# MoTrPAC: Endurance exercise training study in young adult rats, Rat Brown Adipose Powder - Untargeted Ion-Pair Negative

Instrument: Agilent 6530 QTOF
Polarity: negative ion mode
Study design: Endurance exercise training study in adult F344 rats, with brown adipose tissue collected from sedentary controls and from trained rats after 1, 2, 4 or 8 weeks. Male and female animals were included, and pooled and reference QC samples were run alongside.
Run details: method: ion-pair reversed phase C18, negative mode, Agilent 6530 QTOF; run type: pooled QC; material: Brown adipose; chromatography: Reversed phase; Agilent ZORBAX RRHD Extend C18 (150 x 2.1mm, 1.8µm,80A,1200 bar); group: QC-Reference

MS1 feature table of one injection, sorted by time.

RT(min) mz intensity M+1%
1.45 423.150 2.4e3 -
1.45 337.138 2.4e3 -
1.45 383.061 2.4e3 -
1.45 417.134 2.3e3 -
1.45 982.992 2.3e3 -
1.45 598.109 2.3e3 -
1.45 395.015 2.2e3 -
1.45 57.036 2.0e3 -
1.45 516.102 1.9e3 -
1.46 361.078 5.9e3 -
1.46 413.122 4.3e3 -
1.46 374.037 4.2e3 -
1.46 495.125 3.0e3 -
1.46 538.042 2.8e3 -
1.46 362.083 2.7e3 -
1.46 500.141 2.5e3 -
1.46 376.033 2.3e3 -
1.46 520.070 2.1e3 -
1.46 294.029 2.1e3 -
1.46 513.096 2.1e3 -
1.48 356.064 7.5e3 17
1.48 456.041 4.5e3 -
1.48 203.092 4.3e3 -
1.48 292.034 4.3e3 -
1.48 377.042 3.4e3 -
1.48 437.064 3.0e3 -
1.48 458.039 2.8e3 -
1.48 368.154 2.4e3 -
1.48 532.029 2.4e3 -
1.48 343.162 2.3e3 -
1.48 201.048 2.2e3 -
1.48 614.031 2.0e3 -
1.48 461.054 2.0e3 -
1.48 174.031 1.9e3 -
1.50 438.068 4.2e3 31
1.50 459.045 3.6e3 -
1.50 232.013 3.1e3 -
1.50 443.082 2.3e3 -
1.51 450.023 2.3e3 -
1.53 541.046 2.8e3 -
1.53 477.018 1.9e3 -
1.55 559.020 1.9e3 -
1.55 368.926 1.9e3 -
1.58 222.015 5.9e3 -
1.58 405.081 2.0e3 -
1.60 326.001 5.3e3 -
1.60 481.984 2.7e3 -
1.60 504.964 1.8e3 -
1.61 444.032 5.6e3 -
1.61 337.956 4.7e3 -
1.61 281.031 4.3e3 -
1.61 255.953 4.1e3 -
1.61 385.015 3.8e3 -
1.61 459.998 2.7e3 -
1.61 339.950 2.4e3 -
1.61 790.098 1.8e3 -
1.63 419.959 4.1e3 -
1.63 378.999 3.8e3 -
1.63 466.013 3.8e3 -
1.63 499.954 2.4e3 -
1.63 785.998 2.3e3 -
1.63 607.032 2.2e3 -
1.63 629.014 2.0e3 -
1.65 400.979 6.3e3 -
1.65 422.963 3.9e3 -
1.65 542.000 2.6e3 -
1.65 503.961 2.3e3 -
1.65 461.002 2.3e3 -
1.65 407.000 2.2e3 -
1.65 563.983 2.1e3 -
1.65 622.998 2.0e3 -
1.65 236.947 2.0e3 -
1.66 298.001 4.7e3 -
1.66 501.961 3.3e3 -
1.66 495.945 3.0e3 51
1.66 413.942 2.2e3 -
1.66 487.995 2.2e3 -
1.66 395.972 2.1e3 -
1.66 380.003 2.1e3 -
1.66 661.946 1.8e3 -
1.68 477.972 3.2e3 -
1.68 237.978 2.1e3 -
1.68 472.968 1.9e3 -
1.70 401.986 7.8e3 18
1.70 483.988 4.2e3 38
1.70 395.968 3.1e3 -
1.70 577.947 2.5e3 -
1.71 243.063 3.1e3 -
1.71 559.975 3.0e3 -
1.71 583.967 2.0e3 -
1.73 587.003 1.9e3 -
1.76 458.992 2.2e3 -
1.78 311.047 4.1e3 -
1.78 490.009 3.0e3 -
1.78 408.005 2.9e3 -
1.78 389.038 2.4e3 -
1.78 401.079 2.2e3 -
1.80 319.077 5.6e3 -
1.80 324.006 4.3e3 -
1.80 394.053 4.1e3 -
